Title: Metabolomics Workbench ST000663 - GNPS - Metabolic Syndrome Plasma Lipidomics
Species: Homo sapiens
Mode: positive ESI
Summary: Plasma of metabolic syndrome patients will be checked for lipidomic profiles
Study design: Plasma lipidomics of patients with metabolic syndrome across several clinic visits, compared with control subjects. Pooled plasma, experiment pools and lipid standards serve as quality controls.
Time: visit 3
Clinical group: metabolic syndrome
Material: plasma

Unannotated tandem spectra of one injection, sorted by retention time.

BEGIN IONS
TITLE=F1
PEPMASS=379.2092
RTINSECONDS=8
98.9686 5
149.0147 12
154.9256 5
172.9326 13
196.9320 5
198.9488 5
214.9409 100
232.9520 24
256.9494 29
256.9839 9
258.9269 12
258.9479 14
274.9606 8
274.9961 13
276.9432 8
318.9491 4
318.9808 9
336.9914 4
END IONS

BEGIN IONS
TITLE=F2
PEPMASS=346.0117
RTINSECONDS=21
80.9443 18
97.9687 12
112.0936 10
114.9945 18
115.1166 18
172.9784 14
186.9428 57
194.0135 9
196.0262 11
212.0217 10
214.0380 21
239.9446 11
240.0169 9
241.9952 12
258.0171 24
284.0046 34
285.9796 11
302.0085 100
END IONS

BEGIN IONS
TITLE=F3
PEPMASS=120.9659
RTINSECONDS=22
53.0063 6
61.0422 21
61.0517 9
61.0674 57
79.9911 18
120.9672 100
END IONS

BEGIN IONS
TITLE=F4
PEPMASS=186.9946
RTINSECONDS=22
104.9928 100
112.8962 57
186.9951 23
END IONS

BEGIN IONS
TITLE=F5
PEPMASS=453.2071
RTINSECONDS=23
112.8962 5
114.8929 17
116.8909 3
136.9403 4
218.9372 2
256.9906 2
270.8331 3
272.8231 6
292.8786 2
294.8748 18
296.8694 6
354.9841 3
355.1317 2
370.8611 3
370.9888 1
371.1030 4
392.9832 4
453.2081 100
END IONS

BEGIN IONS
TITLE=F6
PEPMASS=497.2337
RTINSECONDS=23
136.9402 100
218.9430 65
234.9173 44
300.9462 31
316.9203 96
332.8938 20
398.9233 31
414.8980 6
497.2377 31
END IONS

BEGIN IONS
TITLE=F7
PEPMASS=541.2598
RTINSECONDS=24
112.8955 5
114.8930 9
136.9399 6
212.9680 2
218.9451 4
276.9013 4
278.9001 14
292.8739 2
294.8731 16
294.9296 3
300.9447 3
360.8994 2
360.9487 3
376.8768 3
376.9298 8
442.9063 7
458.8765 8
541.2606 100
END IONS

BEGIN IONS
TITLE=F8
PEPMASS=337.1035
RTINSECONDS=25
98.9256 2
112.8956 5
114.8945 8
114.9041 1
136.9385 11
138.9379 31
140.9360 10
236.9163 16
238.9138 18
239.0614 1
254.8541 5
254.8656 1
254.9692 1
292.9294 2
337.1051 100
END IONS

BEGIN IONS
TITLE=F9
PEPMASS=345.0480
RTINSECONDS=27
94.9314 5
104.9898 8
121.0027 5
136.9389 18
136.9754 48
165.0009 6
180.9662 16
198.0169 8
199.9768 16
257.0263 15
257.0432 7
258.9355 20
262.9827 46
263.0274 7
300.9870 13
301.0154 31
328.0816 9
345.0486 100
END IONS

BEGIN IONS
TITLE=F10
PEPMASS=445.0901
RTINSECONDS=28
112.8960 6
136.9389 12
166.9450 5
234.9107 6
276.9060 5
280.9478 9
294.9308 5
318.9538 9
346.9337 6
346.9429 10
362.9131 6
362.9554 25
384.9102 8
384.9776 16
384.9974 6
385.0334 6
406.9507 10
445.0938 100
END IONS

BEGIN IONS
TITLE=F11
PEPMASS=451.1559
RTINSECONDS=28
112.8945 7
136.9392 3
144.9285 4
218.9395 4
271.0450 4
308.9340 3
331.1277 6
351.0929 5
352.8850 3
368.8569 13
369.1796 5
377.0867 5
387.1930 5
390.9477 4
390.9825 24
395.0869 4
414.3056 3
451.1528 100
END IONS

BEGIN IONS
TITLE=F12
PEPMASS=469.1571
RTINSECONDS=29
94.9350 4
138.9372 4
234.9205 2
355.0668 6
370.8516 11
371.0700 6
387.1021 6
388.2053 6
395.0900 2
406.9573 6
408.9525 2
409.0739 8
415.3002 18
433.2971 4
451.1555 2
451.3234 2
452.1616 24
469.1620 100
END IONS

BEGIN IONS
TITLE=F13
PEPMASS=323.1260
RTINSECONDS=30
59.0621 4
63.9568 4
98.9747 6
104.9947 21
136.9370 19
138.1260 16
162.9041 11
236.1072 26
262.9850 100
323.1226 83
END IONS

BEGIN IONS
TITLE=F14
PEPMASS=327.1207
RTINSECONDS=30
110.0495 8
114.8980 3
120.9738 10
138.9375 5
146.9184 3
153.0671 8
168.0683 3
215.0227 16
225.0770 8
228.0681 4
233.0483 8
245.0343 12
245.0974 4
249.0862 8
264.0981 4
264.1055 15
266.0156 7
327.1208 100
END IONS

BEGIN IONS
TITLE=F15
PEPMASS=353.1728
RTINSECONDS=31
112.8962 27
136.9470 24
197.1346 13
221.0615 14
232.9788 14
233.0854 65
247.0336 36
251.0928 16
254.9101 11
255.0700 55
255.1287 11
263.0311 15
271.0471 100
271.1236 15
293.0949 12
293.1086 12
299.2083 31
353.1726 41
END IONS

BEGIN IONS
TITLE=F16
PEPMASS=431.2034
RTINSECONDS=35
119.0826 16
133.0615 12
133.0729 6
135.0813 6
273.0970 4
415.2106 100
END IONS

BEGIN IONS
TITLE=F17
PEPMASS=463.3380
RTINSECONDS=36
119.0876 25
120.0885 100
446.2890 96
END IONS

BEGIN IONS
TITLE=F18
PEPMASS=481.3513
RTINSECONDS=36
287.1440 18
421.2187 100
421.2430 35
439.2263 24
446.3284 21
463.3421 13
481.3529 49
END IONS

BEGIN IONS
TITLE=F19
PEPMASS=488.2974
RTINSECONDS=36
74.0984 52
109.1057 6
302.2016 3
311.2567 7
323.9959 7
428.0199 4
488.2987 100
END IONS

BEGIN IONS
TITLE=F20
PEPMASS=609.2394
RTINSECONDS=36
116.9675 16
195.0362 100
437.1894 16
549.1371 13
609.2392 41
END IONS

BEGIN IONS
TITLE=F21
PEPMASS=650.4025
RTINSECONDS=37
119.0879 22
135.0795 10
219.1741 89
236.1041 5
236.1642 10
300.1479 8
415.2102 100
432.2313 19
437.1916 23
453.1608 5
454.1573 7
455.1700 5
456.1659 14
650.4059 79
END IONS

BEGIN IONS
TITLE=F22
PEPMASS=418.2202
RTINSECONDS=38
119.0491 7
119.0870 88
120.0900 85
121.0949 23
129.0544 6
133.0650 7
135.0812 14
256.9640 10
282.1342 5
283.1450 5
383.1342 4
383.1618 13
418.2207 100
END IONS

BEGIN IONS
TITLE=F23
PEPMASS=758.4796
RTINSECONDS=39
344.2791 100
415.2094 20
432.2365 7
473.2641 13
758.4765 7
END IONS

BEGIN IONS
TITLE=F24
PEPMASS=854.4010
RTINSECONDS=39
437.1950 46
438.1983 92
439.2007 100
440.2031 50
453.1728 7
454.1718 4
854.4011 61
END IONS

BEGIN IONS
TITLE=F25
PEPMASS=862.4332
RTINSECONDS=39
119.0875 11
135.0804 5
281.1388 4
297.1328 15
415.2122 100
431.2135 22
432.2393 50
448.2332 13
453.1624 6
454.1682 5
862.4359 21
END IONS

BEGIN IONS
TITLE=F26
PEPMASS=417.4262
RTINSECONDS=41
119.0864 100
120.0897 64
121.0929 17
135.0808 7
136.0845 5
END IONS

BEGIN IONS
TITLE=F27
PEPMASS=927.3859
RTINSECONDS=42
453.1615 10
513.1782 100
867.3580 14
927.3832 30
END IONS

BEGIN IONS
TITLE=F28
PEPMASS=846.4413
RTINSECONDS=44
119.0869 13
135.0815 5
281.1397 10
415.2115 100
432.2382 39
846.4402 12
END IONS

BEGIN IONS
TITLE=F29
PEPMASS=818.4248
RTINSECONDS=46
119.0863 9
281.1377 5
331.1313 12
387.1930 100
404.2210 20
415.2107 88
432.2371 31
818.4180 26
END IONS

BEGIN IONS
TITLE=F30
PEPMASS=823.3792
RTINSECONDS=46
409.1735 11
437.1928 100
453.1670 10
455.1707 5
823.3773 36
END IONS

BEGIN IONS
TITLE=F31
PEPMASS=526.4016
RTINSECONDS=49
249.1842 24
267.1954 10
327.2300 7
333.1335 7
345.2412 7
363.2531 8
381.2630 11
389.1997 10
397.1081 11
435.1556 7
437.3384 6
452.1648 27
453.1692 89
455.3514 13
473.3633 18
491.3712 100
509.2230 6
509.3809 46
END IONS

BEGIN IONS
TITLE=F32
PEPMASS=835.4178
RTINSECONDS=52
421.2193 100
437.1920 11
835.4203 27
END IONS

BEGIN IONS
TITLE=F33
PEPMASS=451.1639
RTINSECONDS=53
83.0527 2
147.0199 3
165.0303 5
175.0154 8
227.0497 3
275.0660 6
313.1295 2
321.0232 8
331.1307 28
339.0391 4
369.1798 3
377.0928 15
387.1918 22
395.0991 25
433.1393 5
433.1606 9
434.1777 5
451.1622 100
END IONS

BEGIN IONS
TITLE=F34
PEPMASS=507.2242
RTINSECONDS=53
175.0122 5
321.0247 4
331.1295 40
338.1728 8
339.2511 16
377.0883 8
387.1939 19
395.0984 35
421.2133 4
433.1542 14
451.1611 100
471.3395 4
507.2176 10
507.2292 6
END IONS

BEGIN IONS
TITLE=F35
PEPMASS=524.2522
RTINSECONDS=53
331.1305 18
377.0915 9
387.1941 12
395.1018 22
433.1524 10
451.1631 100
507.2274 5
524.2537 7
END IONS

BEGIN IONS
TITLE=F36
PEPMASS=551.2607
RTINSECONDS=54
59.0633 6
431.0047 3
450.1538 2
453.1613 52
491.1133 23
491.1321 7
491.2665 3
533.3862 5
551.2600 100
END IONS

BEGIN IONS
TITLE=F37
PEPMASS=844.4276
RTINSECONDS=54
119.0864 10
279.1246 15
281.1389 7
413.1960 55
415.2111 100
430.2213 17
432.2386 29
454.1686 4
844.4282 20
END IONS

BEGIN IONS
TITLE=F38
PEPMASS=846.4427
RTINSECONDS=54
119.0863 11
281.1374 9
415.2105 100
432.2375 30
846.4371 11
END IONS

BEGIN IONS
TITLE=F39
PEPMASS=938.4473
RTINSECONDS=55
415.2117 11
451.1627 100
507.2236 15
524.2519 36
END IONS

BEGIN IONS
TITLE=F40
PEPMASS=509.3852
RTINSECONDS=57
249.1846 15
340.2502 6
341.2472 9
378.2722 8
393.0758 14
428.3600 10
438.3446 15
449.1489 24
449.1976 9
450.1460 12
453.1577 9
456.3582 22
473.3827 8
474.3623 49
491.3683 33
491.3981 6
492.3705 24
509.3796 100
END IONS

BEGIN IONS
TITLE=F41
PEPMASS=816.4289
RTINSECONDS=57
119.0852 11
133.0653 8
251.1278 36
281.1384 10
385.2031 25
402.2264 20
415.2112 100
432.2381 33
439.2470 5
457.2582 6
474.2863 6
816.4216 18
END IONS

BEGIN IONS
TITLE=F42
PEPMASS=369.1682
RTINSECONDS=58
105.0678 7
133.0645 48
145.1005 39
158.0705 18
173.0939 100
193.0592 14
193.0824 10
194.0681 21
219.1018 28
221.0594 12
232.0844 8
233.0570 9
234.0602 12
236.0723 7
278.0884 43
313.1091 11
327.0793 11
352.1615 49
END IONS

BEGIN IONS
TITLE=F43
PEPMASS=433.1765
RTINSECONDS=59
91.0558 6
108.0880 4
119.0858 77
120.0881 27
133.0638 24
134.0675 6
135.0799 27
136.0823 13
281.1357 19
282.1401 23
415.2119 36
416.2145 100
433.1720 39
END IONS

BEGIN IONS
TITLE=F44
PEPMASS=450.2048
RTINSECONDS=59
119.0853 58
135.0811 6
433.1748 100
450.2039 23
END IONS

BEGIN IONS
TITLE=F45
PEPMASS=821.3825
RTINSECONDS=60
407.1243 9
407.1825 60
422.2144 6
423.1566 12
423.2152 5
437.1901 100
453.1673 43
479.2403 19
803.3745 4
821.3830 40
END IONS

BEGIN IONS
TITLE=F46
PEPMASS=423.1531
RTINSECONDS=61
172.9409 6
184.0665 3
214.9925 5
233.0044 2
258.9927 4
346.0210 42
349.0995 7
350.1009 9
406.1596 28
406.1740 5
423.1542 100
END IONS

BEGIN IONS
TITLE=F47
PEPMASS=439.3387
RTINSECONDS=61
91.0546 4
111.0437 6
119.0854 100
133.0652 14
135.0836 5
214.9544 16
256.9655 11
261.1124 59
385.3094 5
403.3200 10
421.3336 16
439.3428 26
END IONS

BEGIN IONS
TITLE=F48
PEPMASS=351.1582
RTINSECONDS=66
119.0838 13
119.0990 7
133.0297 7
133.0639 5
159.0775 4
178.0768 6
183.1122 6
193.0672 56
202.0786 8
203.0860 7
221.1020 20
231.0835 15
233.0579 15
233.0904 5
259.0749 18
277.0874 100
319.2247 10
351.1591 42
END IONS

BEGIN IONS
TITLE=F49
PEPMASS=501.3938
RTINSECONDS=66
59.0648 4
119.0851 3
140.1111 2
265.1567 5
329.2550 11
360.2493 4
419.1797 13
441.2033 10
441.2544 13
442.2608 13
445.1534 16
483.2617 24
483.2807 14
484.1834 14
484.3697 7
501.3913 100
END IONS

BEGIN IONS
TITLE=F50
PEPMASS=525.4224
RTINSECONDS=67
59.0618 31
255.1615 18
275.0652 19
319.1667 36
332.1289 16
337.2099 42
378.0849 44
396.1090 51
434.1555 30
451.1932 18
452.1724 100
465.2744 18
472.3378 25
490.3690 19
507.3678 26
508.3599 19
516.3488 45
516.8497 78
END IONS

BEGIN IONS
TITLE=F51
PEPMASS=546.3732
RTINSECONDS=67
71.0900 4
133.0844 11
177.1094 6
184.0727 16
185.0766 4
186.0774 4
247.2062 13
291.2256 8
400.1359 4
474.7898 12
493.3291 4
505.3112 8
511.3457 7
511.4059 5
529.3766 27
537.8540 17
537.8721 5
546.3724 100
END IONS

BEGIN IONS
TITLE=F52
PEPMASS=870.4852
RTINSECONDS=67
119.0870 13
161.1354 8
261.1100 44
263.1310 31
305.1620 7
305.1730 5
323.1832 7
397.1989 10
435.1604 7
439.2419 66
457.2611 100
473.2553 14
473.3220 17
473.3705 5
474.2643 10
474.2886 65
474.3782 5
870.4860 7
END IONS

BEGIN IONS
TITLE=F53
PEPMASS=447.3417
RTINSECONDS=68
119.0849 100
289.1566 78
365.1526 88
429.3373 47
END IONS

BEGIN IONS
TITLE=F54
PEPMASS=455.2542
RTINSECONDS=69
59.0624 63
130.0816 4
455.2576 100
END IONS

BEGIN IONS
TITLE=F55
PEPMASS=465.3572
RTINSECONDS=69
69.0465 22
113.0937 9
119.0786 19
173.1216 9
237.1891 10
275.0604 7
383.3348 17
401.3353 13
405.1768 22
405.2260 34
429.3348 27
429.3549 14
430.3410 14
447.2745 5
447.3238 35
447.3471 65
448.3593 7
465.3526 100
END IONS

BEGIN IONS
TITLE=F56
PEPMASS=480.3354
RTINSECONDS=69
71.0875 10
121.0665 10
133.0853 17
165.0918 12
223.0580 11
291.2351 20
297.0873 9
355.0720 16
399.3211 28
408.7505 23
420.1807 49
427.3292 28
445.3378 14
462.2957 10
463.1348 14
463.3390 15
471.8295 58
480.3346 100
END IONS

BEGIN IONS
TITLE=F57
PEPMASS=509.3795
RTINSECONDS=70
161.1264 1
223.1574 4
339.2531 15
342.2493 4
343.2708 1
356.2777 1
360.2616 1
377.2641 1
378.2536 3
428.3617 2
438.3366 5
456.3542 3
473.3602 4
474.3598 14
491.3393 4
492.3589 1
492.3799 4
509.3776 100
END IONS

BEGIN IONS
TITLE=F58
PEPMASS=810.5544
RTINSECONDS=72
263.1272 12
397.2000 100
414.2274 5
793.5278 11
810.5552 91
END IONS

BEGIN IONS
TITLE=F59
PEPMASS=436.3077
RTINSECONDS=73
71.0870 21
89.0604 11
133.0849 11
165.0914 9
177.1079 18
193.0134 50
194.0148 31
209.1258 8
247.1946 20
291.2316 9
305.1408 44
306.1357 70
356.2114 10
377.1284 24
383.2985 16
419.3110 18
427.7926 43
436.3065 100
END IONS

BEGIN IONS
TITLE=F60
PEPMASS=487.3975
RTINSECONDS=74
89.0588 7
133.1084 12
146.1111 9
263.1542 8
281.2452 32
299.2545 13
391.3387 5
397.2082 10
406.3781 36
416.3535 10
416.3631 16
434.3697 100
469.3537 17
469.3766 22
469.3980 11
END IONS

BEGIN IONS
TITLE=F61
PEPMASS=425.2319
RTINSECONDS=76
55.0564 8
85.0288 65
99.0442 16
105.0724 23
133.0638 100
269.1761 9
291.1658 66
352.1022 21
425.2266 11
END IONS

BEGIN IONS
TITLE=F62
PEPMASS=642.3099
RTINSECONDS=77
104.1071 4
343.1915 11
463.1919 2
479.1842 4
479.1995 5
520.3423 3
521.3602 2
523.2267 6
526.2552 9
526.2746 3
580.2870 2
582.2787 40
582.3219 2
589.4393 2
642.3047 100
END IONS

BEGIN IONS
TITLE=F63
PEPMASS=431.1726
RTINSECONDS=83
147.1183 3
215.1554 2
223.0508 7
243.0156 11
271.2058 1
279.1091 8
297.1346 2
335.1685 5
375.1115 16
431.1734 100
END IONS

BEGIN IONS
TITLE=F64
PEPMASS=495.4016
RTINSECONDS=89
103.0431 5
119.0813 23
175.1450 25
184.0748 82
186.2304 13
267.1625 76
267.1751 15
285.1809 51
417.3721 19
441.3752 49
441.3944 39
454.1663 45
459.3780 100
477.3839 46
495.3994 73
END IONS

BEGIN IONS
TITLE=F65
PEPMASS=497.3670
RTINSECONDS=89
124.9998 5
184.0734 100
185.0762 31
479.3323 7
END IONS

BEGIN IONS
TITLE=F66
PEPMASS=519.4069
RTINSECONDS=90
146.9815 28
147.9856 6
313.2716 9
314.2769 36
403.3446 6
405.3011 5
459.1971 6
459.2499 19
460.2514 100
465.3684 5
483.3896 6
501.3931 21
519.4013 21
END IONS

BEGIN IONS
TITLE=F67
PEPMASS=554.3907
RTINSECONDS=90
184.0725 35
413.2688 6
478.3268 6
494.7462 8
496.3399 100
501.3851 8
519.3920 15
537.4122 10
END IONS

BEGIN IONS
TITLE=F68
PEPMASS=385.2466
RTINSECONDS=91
59.0623 100
267.1602 8
325.1750 6
385.2476 60
END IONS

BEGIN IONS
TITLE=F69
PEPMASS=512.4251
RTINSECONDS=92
119.0867 5
123.1146 8
133.0907 6
185.1300 5
247.1295 6
319.2570 6
327.1955 8
377.3372 12
392.2280 7
431.3894 25
441.3698 48
459.3804 51
459.3977 12
477.3917 100
494.3979 8
495.3842 36
495.4056 31
512.4288 21
END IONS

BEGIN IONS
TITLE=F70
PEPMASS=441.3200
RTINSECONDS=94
57.0726 3
71.0890 4
85.1032 3
89.0621 7
121.0643 21
133.0871 13
147.0838 7
165.0900 10
177.1198 3
209.1131 6
247.2100 9
247.2239 4
271.1512 5
291.2293 13
315.1793 39
315.2088 4
406.3438 5
441.3166 100
END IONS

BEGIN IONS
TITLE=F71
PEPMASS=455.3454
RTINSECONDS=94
59.0646 29
314.2757 100
314.3017 11
455.3437 83
END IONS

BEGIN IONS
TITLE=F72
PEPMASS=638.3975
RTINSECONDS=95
184.0740 33
478.2561 17
534.2859 49
565.2054 6
578.2972 5
578.3348 5
578.3622 15
621.2058 6
638.3986 100
END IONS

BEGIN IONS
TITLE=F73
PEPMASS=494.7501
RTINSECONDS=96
147.0166 10
151.0959 7
165.0292 14
183.0406 20
184.0673 12
229.0029 52
271.0540 18
379.1108 19
416.3510 7
417.3466 5
434.3735 8
435.1665 100
441.3490 8
476.3799 20
477.2180 79
477.3234 24
END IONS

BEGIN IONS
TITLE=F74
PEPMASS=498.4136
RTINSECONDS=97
86.0979 6
104.1072 28
105.1102 11
124.9993 7
184.0729 100
185.0760 48
186.0774 37
315.2786 6
480.3342 62
496.7524 5
END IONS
